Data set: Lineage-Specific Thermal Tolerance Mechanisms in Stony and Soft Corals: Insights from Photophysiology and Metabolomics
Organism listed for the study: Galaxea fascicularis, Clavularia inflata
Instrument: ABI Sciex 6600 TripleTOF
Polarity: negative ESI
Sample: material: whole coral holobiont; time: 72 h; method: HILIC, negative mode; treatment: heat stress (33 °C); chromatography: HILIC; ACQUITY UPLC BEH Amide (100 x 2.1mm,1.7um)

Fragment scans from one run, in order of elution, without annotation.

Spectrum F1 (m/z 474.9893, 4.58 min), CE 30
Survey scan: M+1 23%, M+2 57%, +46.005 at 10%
332.983   42; 316.997   41; 298.992   100; 159.012   7

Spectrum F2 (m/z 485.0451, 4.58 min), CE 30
343.036   28; 201.023   100; 59.013   12

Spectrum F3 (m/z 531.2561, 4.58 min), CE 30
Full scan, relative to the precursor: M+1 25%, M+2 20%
531.262   100; 514.232   4; 501.269   6; 201.092   4

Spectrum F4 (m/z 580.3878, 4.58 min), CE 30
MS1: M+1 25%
580.388   100; 553.388   24; 553.373   24; 173.100   5

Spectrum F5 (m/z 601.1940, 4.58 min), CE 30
556.967   100; 323.087   15; 113.020   36; 59.016   20

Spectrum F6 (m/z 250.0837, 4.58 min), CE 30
94.029   100

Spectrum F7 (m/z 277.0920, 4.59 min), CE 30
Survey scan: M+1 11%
250.083   13; 240.969   8; 216.961   15; 206.093   4; 188.078   52; 178.065   7; 176.968   4; 170.073   4; 156.983   4; 152.030   4; 134.071   21; 132.058   6; 124.037   8; 121.042   5; 120.056   5; 112.041   17; 108.042   10; 105.033   4; 94.029   100; 81.044   5; 61.988   4; 59.015   12

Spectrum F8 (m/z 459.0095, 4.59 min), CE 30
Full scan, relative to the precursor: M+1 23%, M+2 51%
415.230   24; 414.976   5; 414.872   10; 396.974   10; 372.957   14; 370.919   18; 332.968   9; 317.027   26; 317.001   100; 301.027   37; 298.999   52; 256.989   15; 256.980   17; 217.006   48; 201.022   37; 159.013   27; 148.045   12; 59.014   6

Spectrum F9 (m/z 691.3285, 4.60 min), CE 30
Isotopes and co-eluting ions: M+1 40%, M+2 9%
691.332   100; 647.301   98; 590.292   5; 572.276   2

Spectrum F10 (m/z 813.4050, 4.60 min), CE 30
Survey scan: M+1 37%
577.203   39; 577.174   29; 559.197   57; 559.187   57; 559.172   100

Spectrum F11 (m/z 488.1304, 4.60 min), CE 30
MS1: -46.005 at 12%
400.220   64; 180.031   100; 171.092   84; 171.074   42; 152.004   13; 128.038   36; 59.018   8; 59.013   41

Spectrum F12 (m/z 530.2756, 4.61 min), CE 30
486.258   100; 486.232   43; 442.220   95; 398.211   65; 398.192   26; 120.009   21

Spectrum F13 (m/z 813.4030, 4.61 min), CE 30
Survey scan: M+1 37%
813.409   100; 559.219   16; 559.183   80

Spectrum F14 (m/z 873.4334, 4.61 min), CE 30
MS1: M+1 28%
873.434   11; 813.473   5; 813.412   100; 813.323   3; 559.197   21; 559.177   6

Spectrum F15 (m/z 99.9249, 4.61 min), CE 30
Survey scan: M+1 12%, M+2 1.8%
99.929   100

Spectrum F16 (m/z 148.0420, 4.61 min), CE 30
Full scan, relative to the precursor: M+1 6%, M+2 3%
46.996   100

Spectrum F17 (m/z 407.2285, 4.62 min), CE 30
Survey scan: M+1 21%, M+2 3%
389.216   78; 231.029   100; 59.016   10

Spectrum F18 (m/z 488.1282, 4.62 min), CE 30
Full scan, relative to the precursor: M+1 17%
171.081   100

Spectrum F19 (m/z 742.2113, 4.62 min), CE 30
249.057   100

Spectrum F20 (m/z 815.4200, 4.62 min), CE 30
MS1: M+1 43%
815.428   100; 577.188   11; 559.215   3; 559.184   69; 485.159   4; 415.147   2; 379.116   3; 341.104   4

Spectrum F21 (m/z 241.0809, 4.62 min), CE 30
158.959   88; 115.026   75; 114.975   100; 59.014   78

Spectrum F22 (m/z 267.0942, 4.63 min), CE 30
180.062   100; 98.955   25; 59.014   95

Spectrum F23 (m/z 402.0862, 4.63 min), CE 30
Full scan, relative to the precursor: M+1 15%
61.989   100

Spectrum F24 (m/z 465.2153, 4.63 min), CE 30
465.221   100; 292.169   40; 260.080   25; 260.066   62; 59.016   30

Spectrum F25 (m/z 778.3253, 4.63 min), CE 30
705.314   100; 675.306   44

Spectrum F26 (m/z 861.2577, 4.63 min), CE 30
801.425   15; 730.261   29; 730.209   100; 730.177   93

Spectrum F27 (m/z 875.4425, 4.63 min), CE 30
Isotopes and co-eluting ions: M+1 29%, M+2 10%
815.432   100; 559.181   17; 397.145   2

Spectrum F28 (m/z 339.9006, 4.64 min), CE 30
259.955   10; 248.978   100; 61.986   7; 59.012   16

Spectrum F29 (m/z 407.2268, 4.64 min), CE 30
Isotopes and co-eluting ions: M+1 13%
370.935   92; 287.167   40; 280.946   100; 264.946   58; 261.173   39; 179.119   32; 95.052   12; 59.015   96; 43.021   35

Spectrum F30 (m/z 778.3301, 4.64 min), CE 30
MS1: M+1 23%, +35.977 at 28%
705.359   8; 705.326   17; 705.305   100; 675.320   94; 675.297   24; 675.284   41

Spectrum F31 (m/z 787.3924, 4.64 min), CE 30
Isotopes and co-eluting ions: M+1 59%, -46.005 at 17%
787.401   100; 577.200   3; 577.177   12; 559.191   33; 559.168   39; 119.036   3

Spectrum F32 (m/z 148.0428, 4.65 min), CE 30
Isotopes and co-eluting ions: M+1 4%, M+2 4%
46.996   100

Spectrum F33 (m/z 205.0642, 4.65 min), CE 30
99.056   23; 61.985   9; 59.013   58; 46.996   100

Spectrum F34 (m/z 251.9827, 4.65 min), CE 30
61.986   100

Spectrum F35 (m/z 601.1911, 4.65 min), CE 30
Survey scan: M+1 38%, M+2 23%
601.197   76; 148.043   100; 131.044   71

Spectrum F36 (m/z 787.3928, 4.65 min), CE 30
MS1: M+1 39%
787.397   100; 625.322   4; 577.190   18; 559.232   2; 559.183   52; 415.141   1; 397.131   7

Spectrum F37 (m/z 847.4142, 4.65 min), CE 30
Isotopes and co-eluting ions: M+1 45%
787.398   100; 784.904   2; 625.343   5; 577.191   6; 559.187   11

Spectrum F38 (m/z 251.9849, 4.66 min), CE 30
178.927   100; 94.982   31; 59.012   41

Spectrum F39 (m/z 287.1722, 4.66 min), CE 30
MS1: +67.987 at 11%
131.077   100

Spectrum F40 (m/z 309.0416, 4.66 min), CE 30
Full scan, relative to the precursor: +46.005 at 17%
154.024   16; 154.015   100; 61.988   5

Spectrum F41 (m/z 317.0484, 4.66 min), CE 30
256.985   67; 217.001   100; 194.913   42; 175.027   50; 174.988   20; 173.013   30; 159.018   81; 159.004   38; 116.926   24; 115.003   40; 112.987   48; 71.013   13; 59.012   84

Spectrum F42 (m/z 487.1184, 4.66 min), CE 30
154.018   100; 59.013   8

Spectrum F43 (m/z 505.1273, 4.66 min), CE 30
154.016   100

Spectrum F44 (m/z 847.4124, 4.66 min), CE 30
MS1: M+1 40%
787.398   100; 577.194   4; 559.183   15

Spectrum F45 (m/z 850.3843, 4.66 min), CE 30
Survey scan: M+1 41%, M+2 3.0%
790.400   100; 787.394   50; 61.989   13

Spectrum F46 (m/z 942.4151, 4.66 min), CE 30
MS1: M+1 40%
942.424   65; 154.017   100

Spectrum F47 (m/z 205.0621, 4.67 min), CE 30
59.017   100; 46.996   36

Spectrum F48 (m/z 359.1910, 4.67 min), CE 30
298.991   6; 217.002   100; 201.024   47; 173.013   30; 157.033   15; 156.983   7; 89.021   10; 88.039   6; 59.014   44

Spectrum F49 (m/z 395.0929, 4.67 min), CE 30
359.197   38; 316.950   27; 274.935   100; 197.100   71; 154.020   25; 126.057   85; 61.990   83; 59.013   62

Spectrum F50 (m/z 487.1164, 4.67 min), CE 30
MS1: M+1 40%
344.997   5; 203.016   4; 154.018   100; 124.008   3

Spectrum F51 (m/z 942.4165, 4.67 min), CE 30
942.403   6; 154.017   100

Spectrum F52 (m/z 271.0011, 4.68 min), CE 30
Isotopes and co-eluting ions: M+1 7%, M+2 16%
154.021   14; 124.008   100; 79.954   10

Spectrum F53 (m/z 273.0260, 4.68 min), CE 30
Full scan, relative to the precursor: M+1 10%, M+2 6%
273.028   100; 175.063   5; 124.014   2; 96.960   22

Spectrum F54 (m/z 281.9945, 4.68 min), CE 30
161.994   11; 154.012   16; 127.006   10; 124.006   100; 79.954   23

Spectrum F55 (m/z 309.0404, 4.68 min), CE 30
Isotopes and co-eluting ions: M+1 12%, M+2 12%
154.015   100; 146.090   2; 61.990   2

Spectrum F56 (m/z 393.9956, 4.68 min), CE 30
236.008   100; 154.017   67

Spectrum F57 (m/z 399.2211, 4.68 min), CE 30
316.954   64; 173.100   100; 154.014   55; 124.017   40; 114.061   38; 114.053   57; 103.050   59; 59.013   10

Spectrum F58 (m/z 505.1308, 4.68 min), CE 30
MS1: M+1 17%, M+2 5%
154.019   100; 146.040   9; 124.008   8

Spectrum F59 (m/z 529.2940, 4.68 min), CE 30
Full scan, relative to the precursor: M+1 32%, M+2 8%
529.296   100; 485.267   41; 485.243   6; 154.023   7

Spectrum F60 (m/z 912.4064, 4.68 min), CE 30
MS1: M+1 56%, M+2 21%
529.291   32; 124.009   100
